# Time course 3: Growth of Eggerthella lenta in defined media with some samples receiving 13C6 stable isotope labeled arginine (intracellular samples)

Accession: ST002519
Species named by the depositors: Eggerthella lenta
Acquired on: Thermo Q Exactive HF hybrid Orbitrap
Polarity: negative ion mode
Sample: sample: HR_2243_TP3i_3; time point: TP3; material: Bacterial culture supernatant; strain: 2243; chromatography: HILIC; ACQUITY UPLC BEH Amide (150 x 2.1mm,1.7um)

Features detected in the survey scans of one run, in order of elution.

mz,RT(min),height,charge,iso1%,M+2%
259.7316,4.30,1.9e4,-,-,-
328.7886,4.30,1.9e4,-,-,-
257.7338,4.30,1.8e4,-,-,-
280.7564,4.30,1.7e4,-,-,-
230.8138,4.30,1.7e4,-,-,-
284.8057,4.30,1.6e4,-,-,-
341.8189,4.30,1.6e4,-,-,-
326.7911,4.30,1.6e4,-,-,-
298.9430,4.30,1.5e4,-,-,-
208.7866,4.31,1.5e5,-,-,-
241.7581,4.31,1.2e5,-,-,-
229.8153,4.31,5.9e4,-,-,-
113.0085,4.31,3.1e4,-,-,-
309.8272,4.31,2.3e4,-,-,-
266.7795,4.31,1.7e4,-,-,-
202.7963,4.31,1.6e4,-,-,-
226.9965,4.31,1.5e4,-,-,-
263.8896,4.34,2.5e4,-,-,-
204.9321,4.34,1.8e4,-,-,-
254.0156,4.35,6.7e4,-,-,-
447.1347,4.35,5.7e4,-,-,-
197.8080,4.35,4.7e4,-,-,-
392.1865,4.35,3.3e4,-,-,-
222.8300,4.35,1.6e4,-,-,-
176.8174,4.36,1.7e5,-,-,-
255.8224,4.36,1.6e5,-,-,-
248.9220,4.36,1.5e5,-,-,-
195.8110,4.36,4.4e4,-,-,-
249.9223,4.36,1.8e4,-,-,-
186.9341,4.36,1.5e4,-,-,-
180.8130,4.37,1.2e5,-,-,-
215.8687,4.37,3.9e4,-,-,-
182.8106,4.37,2.7e4,-,-,-
165.0192,4.37,2.0e4,-,-,-
91.0002,4.37,2.0e4,-,-,-
112.9809,4.37,1.5e4,-,-,-
112.9882,4.39,3.9e4,-,-,-
202.9290,4.39,2.2e4,-,-,-
146.9414,4.39,1.8e4,-,-,-
251.0595,4.39,1.6e4,-,-,-
267.8746,4.45,2.2e4,-,-,-
297.8693,4.45,2.0e4,-,-,-
299.8663,4.45,1.7e4,-,-,-
257.8194,4.46,1.3e5,-,-,-
282.8413,4.46,2.6e4,-,-,-
205.8399,4.46,2.5e4,-,-,-
224.8271,4.46,1.8e4,-,-,-
199.8051,4.49,2.2e4,-,-,-
207.8370,4.50,2.9e4,-,-,-
82.9542,4.50,1.8e4,-,-,-
134.8947,4.50,1.5e4,-,-,-
104.0071,4.53,2.7e4,-,-,-
134.0473,4.54,7.9e4,-,-,-
103.0038,4.54,7.3e4,-,-,-
261.8927,4.54,3.9e4,-,-,-
284.8384,4.54,1.7e4,-,-,-
135.0507,4.54,1.5e4,-,-,-
118.0510,4.55,1.5e5,-,-,-
218.8764,4.55,3.0e4,-,-,-
214.9399,4.55,2.6e4,-,-,-
146.9726,4.55,2.2e4,-,-,-
108.9356,4.55,1.6e4,-,-,-
171.0664,4.56,1.7e5,1,8,-
188.8877,4.56,2.0e4,-,-,-
127.0765,4.56,1.9e4,-,-,-
340.8549,4.56,1.8e4,-,-,-
180.1087,4.57,1.7e4,-,-,-
103.9202,4.59,4.4e4,-,-,-
159.8869,4.59,3.9e4,-,-,-
190.9793,4.59,2.3e4,-,-,-
187.8888,4.59,1.6e4,-,-,-
182.9194,4.60,2.9e4,-,-,-
354.0318,4.60,1.7e4,-,-,-
85.9997,4.61,1.2e5,-,-,-
190.8886,4.61,2.9e4,-,-,-
326.0370,4.61,2.6e4,-,-,-
161.8847,4.61,2.5e4,-,-,-
91.0004,4.61,2.1e4,-,-,-
175.9814,4.61,1.9e4,-,-,-
187.9289,4.61,1.7e4,-,-,-
235.0825,4.64,1.1e5,-,-,-
226.9093,4.64,8.4e4,-,-,-
298.0782,4.64,5.3e4,-,-,-
213.9168,4.64,2.2e4,-,-,-
244.8971,4.64,2.1e4,-,-,-
223.9121,4.64,2.1e4,-,-,-
184.8899,4.64,1.6e4,-,-,-
240.9023,4.65,1.4e5,-,-,-
239.9036,4.65,1.1e5,-,-,-
195.9061,4.65,1.0e5,-,-,-
315.1751,4.65,1.0e5,1,20,-
265.8774,4.65,7.4e4,-,-,-
292.8965,4.65,6.1e4,-,-,-
366.8576,4.65,3.7e4,-,-,-
124.8912,4.65,2.4e4,-,-,-
348.8595,4.65,2.1e4,-,-,-
294.8968,4.65,1.6e4,-,-,-
228.9047,4.66,3.4e4,-,-,-
191.9285,4.66,3.1e4,-,-,-
168.8871,4.67,2.2e5,-,-,-
122.8941,4.67,7.4e4,-,-,-
199.0284,4.67,2.1e4,-,-,-
155.8742,4.67,1.9e4,-,-,-
214.8920,4.67,1.7e4,-,-,-
163.9136,4.67,1.5e4,-,-,-
215.0744,4.69,1.6e4,-,-,-
163.9289,4.70,5.4e4,-,-,-
185.0126,4.70,3.4e4,-,-,-
190.9387,4.70,1.6e4,-,-,-
130.0510,4.71,1.1e5,-,-,-
170.8842,4.71,6.9e4,-,-,-
89.9258,4.71,2.2e4,-,-,-
247.8925,4.72,2.5e4,-,-,-
214.9359,4.75,2.5e4,-,-,-
140.9861,4.76,5.5e4,-,-,-
263.9199,4.76,1.6e4,-,-,-
219.9300,4.76,1.5e4,-,-,-
118.0510,4.77,1.8e5,-,-,-
245.8950,4.77,1.6e5,-,-,-
212.8849,4.77,1.5e5,-,-,-
213.8836,4.77,9.8e4,-,-,-
186.8977,4.77,8.0e4,-,-,-
222.9136,4.77,2.0e4,-,-,-
192.9329,4.77,1.9e4,-,-,-
203.9369,4.77,1.9e4,-,-,-
190.9183,4.77,1.6e4,-,-,-
104.9281,4.77,1.6e4,-,-,-
336.8590,4.79,1.2e5,-,-,-
307.0615,4.79,1.1e5,-,-,-
190.8796,4.79,2.9e4,-,-,-
212.0181,4.79,2.3e4,-,-,-
306.0582,4.80,1.1e5,-,-,-
243.0624,4.80,4.2e4,-,-,-
308.0650,4.80,4.1e4,-,-,-
289.0680,4.80,3.7e4,-,-,-
290.0715,4.80,2.6e4,-,-,-
112.9644,4.80,2.5e4,-,-,-
187.9104,4.80,2.0e4,-,-,-
116.0718,4.81,1.5e5,1,6,-
206.9218,4.81,2.5e4,-,-,-
245.0691,4.81,1.7e4,-,-,-
291.0745,4.81,1.6e4,-,-,-
189.9317,4.82,2.0e5,-,-,-
145.9418,4.82,1.2e5,-,-,-
338.8593,4.82,4.1e4,-,-,-
188.8948,4.82,2.7e4,-,-,-
252.9165,4.82,2.3e4,-,-,-
100.9535,4.82,1.7e4,-,-,-
187.8510,4.82,1.6e4,-,-,-
140.9861,4.83,5.3e4,-,-,-
61.0102,4.83,1.5e4,-,-,-
329.0855,4.85,6.1e4,1,26,-
180.9191,4.85,3.2e4,-,-,-
312.0953,4.86,1.9e5,1,23,7
207.9311,4.86,4.6e4,-,-,-
349.8675,4.86,3.5e4,-,-,-
209.9190,4.86,3.0e4,-,-,-
183.8981,4.86,2.6e4,-,-,-
403.8318,4.86,2.4e4,-,-,-
302.0664,4.86,2.0e4,-,-,-
166.8918,4.86,1.9e4,-,-,-
355.8499,4.86,1.8e4,-,-,-
352.8532,4.86,1.5e4,-,-,-
212.0635,4.86,1.5e4,-,-,-
185.8959,4.86,1.5e4,-,-,-
207.9187,4.87,2.1e5,-,-,-
101.9520,4.87,2.2e4,-,-,-
359.1253,4.87,1.8e4,-,-,-
205.9235,4.87,1.6e4,-,-,-
190.9387,4.87,1.6e4,-,-,-
390.8379,4.91,1.5e4,-,-,-
91.0077,4.92,1.7e4,-,-,-
89.0245,4.97,2.1e5,-,-,-
285.9088,4.97,5.1e4,-,-,-
334.8639,4.97,2.0e4,-,-,-
194.0824,4.97,2.0e4,-,-,-
190.8814,4.98,2.6e4,-,-,-
212.0201,4.98,2.2e4,-,-,-
61.9796,5.01,4.2e4,-,-,-
145.0255,5.01,2.8e4,-,-,-
301.1595,5.01,2.3e4,-,-,-
146.9061,5.01,1.9e4,-,-,-
135.0107,5.02,5.6e4,-,-,-
112.9634,5.02,2.6e4,-,-,-
214.8237,5.02,2.3e4,-,-,-
146.9709,5.04,2.1e4,-,-,-
95.0252,5.04,2.0e4,-,-,-
324.8465,5.04,1.8e4,-,-,-
179.1246,5.05,5.0e4,-,-,-
337.8620,5.05,1.6e4,-,-,-
91.0202,5.06,4.8e4,-,-,-
336.0375,5.06,3.5e4,-,-,-
190.9776,5.06,2.5e4,-,-,-
214.9367,5.06,2.4e4,-,-,-
214.8754,5.10,3.5e4,-,-,-
248.9339,5.10,3.1e4,-,-,-
187.8155,5.10,2.9e4,-,-,-
282.9145,5.10,2.9e4,-,-,-
176.9493,5.10,2.3e4,-,-,-
189.8089,5.10,2.0e4,-,-,-
